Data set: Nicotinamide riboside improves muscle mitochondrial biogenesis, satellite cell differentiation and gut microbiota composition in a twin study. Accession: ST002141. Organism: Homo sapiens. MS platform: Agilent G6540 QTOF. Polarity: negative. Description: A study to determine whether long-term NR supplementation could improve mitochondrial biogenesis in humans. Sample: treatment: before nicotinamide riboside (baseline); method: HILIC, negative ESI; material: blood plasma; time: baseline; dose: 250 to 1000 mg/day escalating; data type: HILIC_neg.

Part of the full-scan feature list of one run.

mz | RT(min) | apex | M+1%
673.006 | 8.03 | 8.3e2 | -
548.995 | 8.04 | 8.4e2 | -
338.993 | 8.05 | 9.7e2 | -
322.990 | 8.05 | 8.4e2 | -
404.999 | 8.07 | 1.1e3 | -
300.996 | 8.07 | 8.9e2 | -
388.996 | 8.08 | 8.6e2 | -
454.996 | 8.08 | 8.3e2 | -
668.788 | 8.10 | 9.5e2 | -
372.901 | 8.10 | 8.5e2 | -
564.832 | 8.12 | 1.3e3 | -
392.988 | 8.15 | 9.5e2 | -
268.987 | 8.17 | 1.0e3 | -
300.993 | 8.17 | 9.2e2 | -
132.868 | 8.17 | 9.1e2 | -
394.992 | 8.23 | 8.9e2 | -
391.000 | 8.24 | 1.2e3 | -
418.995 | 8.24 | 1.2e3 | -
218.989 | 8.24 | 1.1e3 | -
318.988 | 8.26 | 1.2e3 | -
226.995 | 8.27 | 1.3e3 | -
448.990 | 8.27 | 8.3e2 | -
318.982 | 8.29 | 9.5e2 | -
478.992 | 8.29 | 9.0e2 | -
336.991 | 8.29 | 8.8e2 | -
294.984 | 8.31 | 8.9e2 | -
468.992 | 8.34 | 8.9e2 | -
350.991 | 8.35 | 1.0e3 | -
268.987 | 8.36 | 1.1e3 | -
470.993 | 8.36 | 8.5e2 | -
416.994 | 8.37 | 8.3e2 | -
386.990 | 8.38 | 1.1e3 | -
544.989 | 8.39 | 9.8e2 | -
356.997 | 8.40 | 1.3e3 | -
432.994 | 8.40 | 9.2e2 | -
228.993 | 8.40 | 8.3e2 | -
390.996 | 8.41 | 1.1e3 | -
226.994 | 8.41 | 9.6e2 | -
518.992 | 8.41 | 9.4e2 | -
564.996 | 8.41 | 8.9e2 | -
360.994 | 8.44 | 8.9e2 | -
420.999 | 8.44 | 8.4e2 | -
482.990 | 8.46 | 9.2e2 | -
296.997 | 8.46 | 8.3e2 | -
678.998 | 8.47 | 9.6e2 | -
358.998 | 8.47 | 9.4e2 | -
324.994 | 8.48 | 1.0e3 | -
542.997 | 8.48 | 9.2e2 | -
426.986 | 8.50 | 9.6e2 | -
368.993 | 8.50 | 9.1e2 | -
452.998 | 8.51 | 8.8e2 | -
519.002 | 8.51 | 8.6e2 | -
379.001 | 8.52 | 8.3e2 | -
294.988 | 8.54 | 9.5e2 | -
244.987 | 8.56 | 1.1e3 | -
344.987 | 8.56 | 8.9e2 | -
314.989 | 8.56 | 8.8e2 | -
376.991 | 8.57 | 1.1e3 | -
500.995 | 8.58 | 9.7e2 | -
515.001 | 8.58 | 9.6e2 | -
356.994 | 8.58 | 9.6e2 | -
256.986 | 8.58 | 8.4e2 | -
259.001 | 8.59 | 8.3e2 | -
400.990 | 8.60 | 9.0e2 | -
488.997 | 8.60 | 8.3e2 | -
540.994 | 8.61 | 9.2e2 | -
717.000 | 8.61 | 8.5e2 | -
294.984 | 8.62 | 9.2e2 | -
228.990 | 8.62 | 9.0e2 | -
402.999 | 8.63 | 9.3e2 | -
440.999 | 8.64 | 9.5e2 | -
473.001 | 8.65 | 1.1e3 | -
408.994 | 8.66 | 1.1e3 | -
422.997 | 8.66 | 8.3e2 | -
300.993 | 8.67 | 9.0e2 | -
388.990 | 8.67 | 8.7e2 | -
607.002 | 8.67 | 8.7e2 | -
569.002 | 8.67 | 8.6e2 | -
523.002 | 8.69 | 1.1e3 | -
516.996 | 8.70 | 8.4e2 | -
440.993 | 8.72 | 1.2e3 | -
340.994 | 8.72 | 8.4e2 | -
373.000 | 8.73 | 1.0e3 | -
490.995 | 8.73 | 9.8e2 | -
342.991 | 8.74 | 9.2e2 | -
505.000 | 8.74 | 9.1e2 | -
595.000 | 8.74 | 8.3e2 | -
665.005 | 8.75 | 9.9e2 | -
336.987 | 8.76 | 9.2e2 | -
244.988 | 8.77 | 1.0e3 | -
396.996 | 8.77 | 9.4e2 | -
386.994 | 8.77 | 8.4e2 | -
405.000 | 8.78 | 9.4e2 | -
439.000 | 8.79 | 9.7e2 | -
580.999 | 8.79 | 9.4e2 | -
480.998 | 8.79 | 8.9e2 | -
376.989 | 8.80 | 1.2e3 | -
482.996 | 8.80 | 9.7e2 | -
423.000 | 8.81 | 8.9e2 | -
336.992 | 8.81 | 8.8e2 | -
